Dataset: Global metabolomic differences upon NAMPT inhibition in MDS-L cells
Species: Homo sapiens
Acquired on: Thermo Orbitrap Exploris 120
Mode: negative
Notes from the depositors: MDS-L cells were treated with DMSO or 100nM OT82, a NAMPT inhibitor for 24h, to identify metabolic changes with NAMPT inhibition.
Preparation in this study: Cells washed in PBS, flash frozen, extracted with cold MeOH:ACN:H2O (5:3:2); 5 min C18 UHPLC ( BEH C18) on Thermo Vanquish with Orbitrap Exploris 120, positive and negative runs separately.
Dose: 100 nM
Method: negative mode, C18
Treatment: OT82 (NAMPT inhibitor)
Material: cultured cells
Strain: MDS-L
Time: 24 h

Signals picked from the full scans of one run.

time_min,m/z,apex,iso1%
0.65,324.763,4.9e6,-
0.65,562.588,4.6e6,-
0.65,500.635,4.4e6,17
0.65,386.715,4.3e6,-
0.65,444.674,4.2e6,-
0.65,384.718,4.2e6,-
0.65,442.677,4.1e6,-
0.65,154.881,4.0e6,-
0.65,284.775,3.9e6,-
0.65,558.594,3.8e6,-
0.65,794.423,3.4e6,18
0.65,330.754,3.2e6,-
0.65,620.547,3.1e6,31
0.65,564.585,2.7e6,-
0.65,618.550,2.7e6,-
0.65,446.671,2.6e6,-
0.65,792.425,2.4e6,-
0.65,798.417,2.2e6,-
0.65,282.778,2.1e6,-
0.65,388.712,2.1e6,-
0.65,352.783,1.8e6,-
0.65,506.627,1.8e6,-
0.65,676.508,1.7e6,57
0.65,440.680,1.6e6,-
0.65,382.721,1.6e6,-
0.65,810.397,1.6e6,-
0.65,576.565,1.5e6,-
0.65,578.562,1.4e6,-
0.65,649.526,1.4e6,-
0.65,647.529,1.4e6,-
0.65,274.792,1.3e6,-
0.65,790.428,1.2e6,-
0.65,616.553,1.2e6,-
0.65,214.836,1.2e6,-
0.65,680.502,1.2e6,-
0.65,556.597,1.2e6,-
0.65,518.607,1.1e6,-
0.65,448.668,1.1e6,-
0.65,460.648,1.1e6,-
0.65,342.733,1.1e6,-
0.65,650.525,1.1e6,52
0.65,626.537,1.0e6,-
0.65,574.568,1.0e6,-
0.65,344.731,9.8e5,-
0.65,544.623,9.8e5,-
0.65,580.559,9.6e5,-
0.65,543.625,9.5e5,-
0.65,589.570,9.3e5,-
0.65,617.551,9.2e5,-
0.65,516.609,9.0e5,-
0.65,458.651,8.9e5,-
0.65,402.689,8.7e5,-
0.65,354.780,8.6e5,-
0.65,602.582,8.6e5,-
0.65,800.414,8.5e5,-
0.65,738.461,8.5e5,-
0.65,574.601,8.1e5,-
0.65,545.622,8.0e5,-
0.65,530.653,7.6e5,-
0.65,736.464,7.6e5,-
0.65,390.709,7.6e5,-
0.65,631.562,7.5e5,-
0.65,516.642,7.4e5,44
0.65,660.542,7.4e5,-
0.65,824.401,7.4e5,-
0.65,624.541,7.3e5,-
0.65,707.485,6.9e5,-
0.65,720.498,6.8e5,-
0.65,508.624,6.7e5,-
0.65,655.516,6.5e5,-
0.65,296.822,6.4e5,-
0.65,737.463,6.4e5,-
0.65,662.539,6.2e5,-
0.65,552.611,5.9e5,-
0.65,380.740,5.4e5,-
0.65,551.612,5.4e5,-
0.65,682.499,5.2e5,-
0.65,735.466,5.2e5,-
0.65,852.381,5.1e5,-
0.65,646.531,5.0e5,-
0.65,379.742,4.9e5,-
0.65,675.510,4.8e5,-
0.65,472.694,4.7e5,-
0.65,658.512,4.7e5,-
0.65,226.816,4.5e5,-
0.65,778.457,4.5e5,56
0.65,581.590,4.4e5,-
0.66,92.928,1.4e8,-
0.66,94.925,8.9e7,-
0.66,96.922,1.5e7,-
0.66,286.772,2.9e6,-
0.66,234.869,2.6e6,-
0.66,584.635,1.9e6,-
0.66,294.825,1.8e6,-
0.66,466.721,1.7e6,-
0.66,292.828,1.6e6,-
0.66,350.786,1.5e6,-
0.66,408.763,1.5e6,-
0.66,108.902,1.3e6,-
0.66,146.983,1.3e6,-
0.66,524.680,1.1e6,-
0.66,288.769,9.5e5,-
0.66,568.624,7.6e5,-
0.66,110.899,7.5e5,-
0.66,510.665,6.6e5,-
0.66,292.845,1.2e7,-
0.66,290.848,8.4e6,-
0.66,278.830,5.2e6,-
0.66,294.842,4.6e6,-
0.66,234.887,3.8e6,-
0.66,276.833,3.8e6,-
0.66,89.024,3.6e6,-
0.66,232.890,3.6e6,-
0.66,350.804,3.5e6,-
0.66,348.807,2.2e6,-
0.66,352.801,2.2e6,-
0.66,280.827,2.1e6,-
0.66,236.866,1.9e6,-
0.66,376.845,1.9e6,-
0.66,360.833,1.9e6,-
0.66,490.766,1.6e6,-
0.66,218.874,1.5e6,-
0.66,220.871,1.5e6,-
0.66,432.807,1.4e6,-
0.66,296.840,1.4e6,-
0.66,492.763,1.3e6,-
0.66,358.836,1.2e6,-
0.66,336.788,1.1e6,-
0.66,410.760,1.0e6,-
0.66,217.048,1.0e6,-
0.66,308.819,9.2e5,-
0.66,470.715,7.3e5,-
0.66,318.869,7.3e5,-
0.66,306.077,5.3e5,-
0.66,362.812,4.5e5,-
0.67,102.957,1.1e7,-
0.67,215.033,8.5e6,9
0.67,314.893,7.5e6,-
0.67,316.890,7.1e6,-
0.67,256.934,5.2e6,-
0.67,396.896,4.6e6,6
0.67,374.848,4.0e6,-
0.67,104.954,3.6e6,-
0.67,302.874,3.2e6,-
0.67,258.931,3.1e6,-
0.67,300.877,3.0e6,-
0.67,372.851,2.6e6,-
0.67,318.887,2.2e6,-
0.67,242.918,1.8e6,-
0.67,456.852,1.5e6,-
0.67,244.916,1.3e6,-
0.67,174.931,1.3e6,-
0.67,400.890,1.3e6,-
0.67,536.858,1.2e6,-
0.67,316.872,1.2e6,-
0.67,596.813,1.1e6,-
0.67,654.772,1.1e6,-
0.67,236.884,1.0e6,-
0.67,458.848,6.6e5,-
0.67,598.810,6.6e5,-
0.67,176.928,6.5e5,-
0.67,656.769,6.4e5,-
0.67,594.816,6.2e5,-
0.67,374.831,5.7e5,-
0.67,376.828,5.5e5,-
0.67,260.928,5.4e5,-
0.67,160.916,5.0e5,-
0.67,652.775,4.9e5,-
0.67,101.024,4.8e5,-
0.67,302.856,4.7e5,-
0.67,330.867,4.6e5,-
0.67,582.798,4.6e5,-
0.67,225.062,4.6e5,-
0.67,116.973,3.9e7,2
0.67,338.937,7.6e6,-
0.67,340.934,5.2e6,-
0.67,324.922,3.3e6,-
0.67,326.919,1.8e6,-
0.67,478.899,1.7e6,-
0.67,480.896,1.7e6,-
0.67,384.877,1.5e6,-
0.67,382.880,1.3e6,-
0.67,538.855,1.1e6,-
0.67,464.883,1.1e6,-
0.67,244.898,1.0e6,-
0.67,678.816,1.0e6,-
0.67,377.086,9.5e5,-
0.67,618.861,8.9e5,-
0.67,466.880,8.9e5,-
0.67,620.858,8.9e5,-
0.67,342.931,8.5e5,-
0.67,702.861,7.9e5,-
0.67,424.934,6.2e5,-
0.67,482.893,5.8e5,-
0.68,406.925,2.2e6,12
0.68,562.899,1.2e6,-
0.68,310.906,6.5e5,-
0.68,416.954,6.5e5,-
0.68,548.883,6.1e5,-
0.68,540.852,5.6e5,-
